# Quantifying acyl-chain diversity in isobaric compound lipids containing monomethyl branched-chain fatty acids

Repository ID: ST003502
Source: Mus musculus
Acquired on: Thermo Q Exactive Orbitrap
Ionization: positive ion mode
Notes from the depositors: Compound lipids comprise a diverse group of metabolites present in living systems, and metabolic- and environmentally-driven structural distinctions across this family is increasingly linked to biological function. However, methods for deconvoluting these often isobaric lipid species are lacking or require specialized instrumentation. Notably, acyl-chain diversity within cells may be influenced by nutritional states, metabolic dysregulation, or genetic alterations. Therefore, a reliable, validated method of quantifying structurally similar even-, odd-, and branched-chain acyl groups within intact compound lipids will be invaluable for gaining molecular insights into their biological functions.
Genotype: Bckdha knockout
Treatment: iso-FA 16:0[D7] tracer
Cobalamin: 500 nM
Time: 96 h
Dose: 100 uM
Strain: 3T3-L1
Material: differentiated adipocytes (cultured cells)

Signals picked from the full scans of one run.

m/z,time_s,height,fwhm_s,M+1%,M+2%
825.6945,62,4.0e5,4,61,-
853.7258,62,3.4e5,4,67,-
429.2401,62,1.3e6,3,23,-
720.5532,63,2.5e6,4,36,-
772.5843,63,2.3e6,4,50,-
703.5749,63,2.2e6,4,-,-
784.5839,63,2.2e6,4,43,-
744.5541,63,2.2e6,4,47,-
780.5526,63,2.0e6,4,-,-
810.5995,63,1.9e6,4,-,-
808.5844,63,1.7e6,4,-,-
706.5382,63,1.7e6,4,-,-
754.5361,63,1.5e6,4,-,-
565.5666,63,1.3e6,4,43,-
537.5358,63,1.3e6,4,34,-
520.5087,63,9.2e5,4,-,-
812.6150,63,8.8e5,4,-,-
704.5238,63,7.6e5,4,-,-
770.5688,63,6.6e5,4,-,-
593.5980,63,5.3e5,4,39,-
769.5556,63,5.1e5,4,-,-
766.5337,63,4.1e5,4,62,-
742.6168,63,3.4e5,4,-,-
804.5486,63,3.3e5,4,39,-
740.5213,63,3.2e5,3,-,-
332.3307,63,3.1e5,4,-,-
577.5192,63,3.0e5,4,-,-
822.7552,70,7.1e5,1,51,-
848.7713,70,6.8e5,1,56,-
820.7401,70,6.6e5,1,51,-
732.5547,70,6.1e5,1,39,22
850.7862,70,6.0e5,1,49,27
760.5859,70,5.6e5,1,48,-
836.7710,70,3.7e5,1,52,-
834.7560,70,3.1e5,1,65,-
846.7558,70,3.1e5,1,63,-
876.8023,70,3.1e5,1,62,-
746.5698,70,3.0e5,1,44,15
822.7550,72,2.0e6,1,52,-
820.7401,72,1.9e6,1,52,-
848.7710,72,1.7e6,1,56,-
850.7858,72,1.5e6,2,51,26
760.5860,72,1.3e6,2,44,13
732.5547,72,1.3e6,2,44,24
836.7708,72,9.5e5,1,52,-
834.7558,72,8.5e5,1,57,-
876.8024,72,8.0e5,2,57,-
846.7560,72,8.0e5,1,59,-
794.7241,72,6.9e5,1,54,-
808.7400,72,6.6e5,1,52,-
746.5701,72,6.2e5,2,45,18
818.7249,72,5.9e5,1,60,-
862.7869,72,5.8e5,2,62,-
758.5705,72,5.5e5,2,44,-
864.8020,72,5.2e5,2,53,24
878.8169,72,4.9e5,2,53,21
792.7088,72,4.8e5,1,52,-
874.7871,72,4.6e5,2,56,-
806.7246,72,4.0e5,1,61,-
788.6173,72,3.3e5,2,49,12
796.7381,72,3.3e5,1,49,-
774.6014,72,3.2e5,2,43,14
520.5094,72,3.1e5,2,41,-
810.7540,72,3.0e5,1,46,-
732.5546,78,9.1e5,1,42,22
760.5856,78,7.9e5,1,42,14
746.5698,78,4.5e5,1,45,16
758.5703,78,4.0e5,1,47,-
848.7712,82,6.5e5,1,58,-
822.7553,82,6.5e5,1,51,-
850.7860,82,6.2e5,1,53,30
820.7399,82,6.0e5,1,57,-
876.8023,82,3.5e5,1,62,-
836.7706,82,3.5e5,1,64,-
834.7554,82,3.1e5,1,55,-
822.7551,84,6.4e5,2,52,-
820.7399,84,5.5e5,2,55,-
834.7556,84,3.0e5,2,53,-
851.7900,84,3.0e5,2,-,-
848.7711,85,6.0e5,2,60,-
850.7860,85,5.7e5,2,-,-
836.7708,85,3.4e5,3,56,-
876.8023,85,3.1e5,3,56,-
732.5543,86,4.9e5,2,45,23
760.5858,86,4.4e5,2,46,-
732.5551,96,6.0e5,1,40,21
760.5862,96,5.0e5,1,47,14
848.7717,98,3.7e5,1,56,-
820.7404,98,3.4e5,1,56,-
822.7556,98,3.4e5,1,51,-
760.5861,101,3.5e6,1,44,11
758.5712,101,2.0e6,1,44,-
746.5707,101,1.8e6,1,42,16
730.5403,101,9.7e5,1,44,-
782.5700,101,8.0e5,1,45,-
786.6021,101,7.5e5,1,46,-
788.6173,101,7.2e5,1,46,-
718.5403,101,6.8e5,1,42,-
774.6014,101,6.7e5,1,47,-
780.5549,101,4.7e5,1,49,-
703.5765,101,4.5e5,1,-,-
784.5860,101,4.1e5,1,-,-
754.5382,101,3.8e5,1,-,-
744.5557,101,3.8e5,1,-,-
808.5871,101,3.7e5,1,46,-
720.5549,101,3.7e5,1,44,-
496.3407,101,3.5e5,1,-,-
772.5864,101,3.4e5,1,-,-
810.6017,101,3.2e5,1,-,-
706.5397,101,3.0e5,1,-,-
494.3249,101,2.9e5,1,-,-
703.5756,103,3.6e5,1,-,-
760.5850,103,3.5e6,1,44,14
758.5702,103,1.9e6,1,47,-
746.5699,103,1.8e6,1,43,19
730.5395,103,9.3e5,1,42,-
786.6011,103,8.1e5,1,48,-
788.6161,103,8.1e5,1,49,12
774.6005,103,7.6e5,1,46,11
718.5394,103,6.5e5,1,42,-
782.5692,103,6.5e5,1,45,-
780.5539,103,4.3e5,1,49,-
784.5849,103,4.2e5,1,42,-
744.5546,103,3.8e5,1,48,-
808.5856,103,3.8e5,1,47,-
720.5543,103,3.7e5,1,41,-
772.5850,103,3.7e5,1,50,-
810.6003,103,3.4e5,1,46,-
706.5388,103,3.3e5,1,39,-
732.5553,111,1.2e6,1,43,23
760.5863,111,1.0e6,1,44,13
758.5712,111,5.3e5,1,44,-
746.5707,111,5.3e5,1,43,17
732.5549,114,1.3e6,1,42,24
760.5858,114,9.2e5,1,44,12
758.5707,114,5.9e5,1,44,-
746.5702,114,4.8e5,1,44,17
730.5396,114,3.0e5,1,45,-
732.5550,128,4.7e5,1,45,24
760.5861,128,4.2e5,1,46,15
760.5861,132,3.3e5,2,46,13
288.9217,142,5.2e5,8,-,-
226.9513,147,5.7e5,16,-,-
239.1487,147,1.1e6,17,11,-
344.2275,147,8.2e5,16,16,-
460.3113,147,3.9e5,16,-,-
562.3793,147,3.2e5,15,-,-
516.3558,147,3.0e5,14,-,-
372.2587,147,6.3e5,15,21,-
504.3011,147,4.6e5,16,-,-
518.3532,147,4.5e5,16,29,-
620.4213,147,3.9e5,15,-,-
664.4475,147,2.9e5,15,-,-
474.3269,148,6.3e5,16,27,-
576.3951,148,5.7e5,15,-,-
592.3537,148,3.9e5,16,-,-
722.4887,148,3.5e5,14,-,-
253.1643,148,3.3e5,16,-,-
567.3897,148,2.9e5,14,-,-
328.2325,149,5.0e5,15,-,-
432.2800,150,1.1e6,17,20,-
388.2537,150,1.1e6,17,17,-
430.3007,150,8.5e5,15,22,-
532.3687,150,7.5e5,15,-,-
267.1798,150,7.4e5,15,15,-
311.2060,150,6.9e5,15,16,-
416.2850,150,5.0e5,16,-,-
300.2013,150,3.7e5,16,-,-
548.3276,150,2.9e5,16,29,-
241.2033,151,3.2e6,14,32,-
481.3997,151,1.0e6,15,28,-
283.1748,151,8.9e5,17,15,-
476.3063,151,8.5e5,16,23,-
520.3325,151,5.9e5,16,23,-
327.2009,151,5.4e5,16,-,-
369.2478,151,3.8e5,13,-,-
564.3588,151,3.6e5,16,-,-
342.2635,151,3.5e5,16,-,-
386.2743,152,8.8e5,15,-,-
342.2482,153,5.6e5,13,19,-
245.1356,153,3.1e5,11,-,-
289.1617,153,2.9e5,13,-,-
303.1773,154,3.6e5,9,-,-
223.1538,154,3.0e5,11,-,-
325.2269,156,8.0e5,16,28,-
353.1449,156,5.3e5,15,-,-
488.3424,159,1.0e6,14,-,-
610.4251,160,2.9e6,4,-,-
559.3909,160,2.6e6,4,-,-
683.4718,160,2.2e6,4,62,-
502.3574,160,2.0e6,5,-,-
603.4190,160,1.9e6,5,-,-
604.4257,160,1.7e6,5,-,-
581.4043,160,1.6e6,3,-,-
654.4511,160,1.5e6,3,-,-
339.2369,160,1.4e6,7,-,-
400.2897,160,1.4e6,8,-,-
648.4517,160,1.3e6,4,-,-
735.0088,160,1.3e6,3,-,-
444.3161,160,1.3e6,22,-,-
